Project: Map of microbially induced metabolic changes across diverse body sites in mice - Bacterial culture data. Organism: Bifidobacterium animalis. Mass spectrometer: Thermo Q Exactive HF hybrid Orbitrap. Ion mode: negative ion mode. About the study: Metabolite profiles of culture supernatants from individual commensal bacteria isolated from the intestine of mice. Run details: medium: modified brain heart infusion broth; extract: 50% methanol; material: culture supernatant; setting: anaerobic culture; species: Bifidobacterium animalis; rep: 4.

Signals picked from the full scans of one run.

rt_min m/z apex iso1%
1.33 111.045 1.2e4 -
1.33 255.789 1.1e4 -
1.33 254.009 1.0e4 -
1.34 186.022 7.8e4 8
1.34 142.032 7.5e4 6
1.34 108.045 1.6e4 -
1.36 142.087 4.1e4 -
1.37 241.107 1.4e4 -
1.38 212.092 1.1e4 -
1.40 163.897 1.4e4 -
1.41 83.025 5.1e4 -
1.41 328.808 4.5e4 23
1.41 84.009 3.8e4 -
1.41 241.082 2.4e4 -
1.41 310.840 2.2e4 11
1.41 141.019 1.9e4 -
1.41 202.907 1.7e4 -
1.41 212.936 1.6e4 -
1.41 129.055 1.4e4 -
1.41 125.060 1.2e4 -
1.42 287.087 6.7e4 -
1.42 344.123 2.8e4 16
1.42 218.084 1.9e4 11
1.42 241.028 1.1e4 -
1.43 172.061 1.8e4 -
1.45 95.025 2.1e4 -
1.47 114.055 6.9e4 5
1.47 100.926 1.9e4 -
1.47 115.897 1.7e4 -
1.48 83.025 4.7e4 -
1.50 218.048 3.9e4 9
1.50 154.050 3.4e4 7
1.50 259.107 2.8e4 18
1.50 335.106 1.0e4 -
1.50 305.113 1.0e4 20
1.51 297.133 1.0e5 15
1.51 234.112 3.2e4 13
1.51 246.846 1.3e4 -
1.52 253.049 2.1e4 17
1.53 238.107 2.4e4 -
1.53 221.044 1.3e4 -
1.53 130.050 1.3e4 -
1.53 244.849 1.2e4 -
1.55 204.040 1.8e4 12
1.55 84.990 1.1e4 -
1.56 306.093 3.3e4 14
1.56 333.109 3.3e4 -
1.56 100.926 2.0e4 -
1.57 75.008 1.5e4 -
1.58 382.196 1.7e4 17
1.60 257.113 1.3e4 -
1.61 83.025 5.1e4 -
1.61 234.076 2.9e4 13
1.62 382.149 2.5e4 22
1.62 146.927 2.0e4 -
1.62 100.926 1.7e4 -
1.62 96.960 1.2e4 -
1.64 468.131 2.0e4 31
1.64 173.962 1.6e4 -
1.65 237.978 3.9e4 6
1.65 115.897 2.4e4 -
1.65 269.916 2.0e4 -
1.65 100.926 1.8e4 -
1.66 131.034 7.1e4 6
1.66 93.009 3.2e4 -
1.67 117.918 1.0e5 -
1.67 184.097 7.6e4 8
1.67 273.071 6.2e4 13
1.67 257.149 1.3e4 -
1.67 130.087 1.1e4 -
1.69 241.118 8.6e4 11
1.69 83.025 5.1e4 -
1.69 227.066 3.5e4 11
1.69 117.924 2.9e4 -
1.69 281.123 2.6e4 -
1.69 115.897 2.2e4 -
1.69 202.107 2.2e4 -
1.69 146.927 2.0e4 -
1.69 470.147 1.7e4 24
1.69 332.847 1.3e4 -
1.69 196.004 1.1e4 -
1.70 172.007 1.0e5 8
1.70 271.931 3.5e4 13
1.70 100.952 2.8e4 -
1.70 101.006 2.4e4 -
1.70 334.844 1.1e4 -
1.71 184.061 4.2e4 8
1.72 117.042 3.3e4 -
1.72 93.009 2.9e4 -
1.72 268.025 1.5e4 -
1.74 116.995 4.4e4 -
1.74 100.914 2.7e4 -
1.74 136.892 1.0e4 -
1.75 105.989 9.6e4 -
1.75 116.992 1.1e4 -
1.76 117.042 5.2e4 -
1.76 116.995 5.2e4 -
1.76 100.914 2.7e4 -
1.77 116.035 1.0e5 -
1.77 185.006 4.4e4 -
